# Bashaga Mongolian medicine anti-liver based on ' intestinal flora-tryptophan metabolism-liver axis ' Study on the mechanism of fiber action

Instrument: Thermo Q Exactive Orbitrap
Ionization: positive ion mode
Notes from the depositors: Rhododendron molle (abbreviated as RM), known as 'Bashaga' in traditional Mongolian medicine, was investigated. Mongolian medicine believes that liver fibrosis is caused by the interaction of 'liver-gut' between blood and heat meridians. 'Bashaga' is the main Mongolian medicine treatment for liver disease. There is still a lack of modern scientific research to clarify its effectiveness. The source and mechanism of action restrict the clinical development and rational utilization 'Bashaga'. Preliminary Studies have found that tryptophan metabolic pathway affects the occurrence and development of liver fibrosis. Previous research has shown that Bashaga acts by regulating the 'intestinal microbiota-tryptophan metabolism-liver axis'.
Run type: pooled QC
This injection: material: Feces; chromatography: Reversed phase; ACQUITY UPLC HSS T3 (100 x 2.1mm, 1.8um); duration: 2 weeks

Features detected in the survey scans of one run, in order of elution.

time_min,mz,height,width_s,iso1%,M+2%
6.44,201.2352,1.5e5,26,-,-
6.44,175.1120,1.5e5,48,-,-
6.44,307.2634,1.4e5,9,-,-
6.47,249.1851,5.3e5,11,-,-
6.47,311.6985,5.0e5,11,-,-
6.47,335.2196,4.9e5,13,-,-
6.47,514.3192,3.9e5,11,-,-
6.47,400.3787,3.9e5,9,-,-
6.47,320.6849,3.3e5,7,-,-
6.47,231.1747,2.0e5,17,-,-
6.47,319.6848,1.5e5,13,-,-
6.51,328.3212,1.4e6,11,21,-
6.51,310.3105,9.5e5,9,-,-
6.51,230.0636,9.1e5,9,-,-
6.55,879.5469,2.2e6,6,36,13
6.55,337.2738,3.7e5,15,-,-
6.55,513.3191,3.3e5,35,-,-
6.55,387.3257,2.9e5,9,-,-
6.55,110.0680,2.8e5,15,-,-
6.55,268.2633,2.6e5,11,-,-
6.55,537.2238,2.5e5,15,-,-
6.55,280.6425,2.3e5,17,-,-
6.55,484.2418,2.1e5,17,-,-
6.55,496.1971,1.8e5,13,-,-
6.55,341.3052,1.7e5,22,-,-
6.55,180.9900,1.6e5,65,-,-
6.55,477.2983,1.4e5,20,-,-
6.55,433.3315,1.4e5,15,-,-
6.55,447.3107,1.3e5,52,-,-
6.55,379.2243,1.3e5,13,-,-
6.55,397.3468,1.3e5,57,-,-
6.58,299.2583,2.2e6,11,19,-
6.58,326.3782,1.8e6,9,-,-
6.58,251.1280,1.1e6,9,-,-
6.58,268.1153,9.9e5,9,28,-
6.58,260.1291,6.5e5,11,-,-
6.58,494.1970,4.0e5,15,-,-
6.58,233.1902,3.3e5,11,-,-
6.58,391.3360,3.1e5,9,-,-
6.58,289.6287,2.9e5,13,-,-
6.58,288.6286,2.9e5,11,-,-
6.58,118.1231,2.7e5,48,-,-
6.58,191.1795,2.5e5,15,-,-
6.58,269.1154,2.4e5,11,-,-
6.58,476.2086,1.9e5,13,-,-
6.58,674.4684,1.6e5,11,-,-
6.58,309.2426,1.5e5,17,-,-
6.58,193.0069,1.4e5,20,-,-
6.58,413.3773,1.3e5,22,-,-
6.62,445.3681,1.1e6,9,-,-
6.62,193.1590,2.6e5,11,-,-
6.62,265.1800,1.8e5,30,-,-
6.62,179.9857,1.6e5,13,-,-
6.62,205.1226,1.4e5,52,-,-
6.65,393.2614,1.2e6,11,21,-
6.65,260.0743,1.1e6,7,-,-
6.65,300.3262,1.1e6,11,19,-
6.65,325.2375,9.4e5,11,20,-
6.65,400.3425,6.3e5,7,-,-
6.65,277.1801,3.6e5,13,-,-
6.65,261.2216,3.1e5,11,-,-
6.65,307.2268,2.8e5,9,-,-
6.65,427.2078,2.8e5,11,-,-
6.69,482.3243,1.1e6,7,-,-
6.69,455.3159,7.4e5,11,37,-
6.69,337.2373,7.1e5,9,-,-
6.69,421.3465,6.8e5,13,36,-
6.69,427.2845,2.4e5,9,-,-
6.69,656.3486,1.9e5,13,-,-
6.69,151.0756,1.4e5,41,-,-
6.73,544.3401,1.3e6,9,30,-
6.73,110.5222,8.3e5,26,-,-
6.73,431.3158,4.6e5,11,-,-
6.73,591.3349,3.6e5,15,-,-
6.73,305.2476,1.8e5,17,-,-
6.73,140.9856,1.6e5,11,-,-
6.73,349.2373,1.4e5,20,-,-
6.76,124.0872,2.0e6,9,-,-
6.76,459.3470,8.3e5,11,30,-
6.76,330.3366,7.1e5,9,-,-
6.76,316.3210,5.8e5,11,-,-
6.76,170.0966,5.5e5,13,-,-
6.76,311.2217,3.9e5,31,-,-
6.76,688.4475,2.8e5,20,-,-
6.76,323.1281,2.3e5,13,-,-
6.80,215.1796,2.2e6,11,19,-
6.80,488.2460,2.1e6,7,-,-
6.80,243.2109,2.1e6,11,-,-
6.80,415.2816,2.0e6,9,-,-
6.80,490.2465,1.8e6,7,25,38
6.80,423.3258,1.8e6,15,29,-
6.80,189.1639,1.5e6,9,-,-
6.80,195.1382,1.3e6,11,-,-
6.80,229.1952,1.3e6,11,-,-
6.80,221.1537,1.3e6,9,-,-
6.80,582.3427,1.1e6,13,34,-
6.80,275.2006,1.1e6,9,-,-
6.80,529.2723,1.1e6,7,-,-
6.80,175.1483,9.7e5,11,-,-
6.80,201.1639,8.9e5,11,-,-
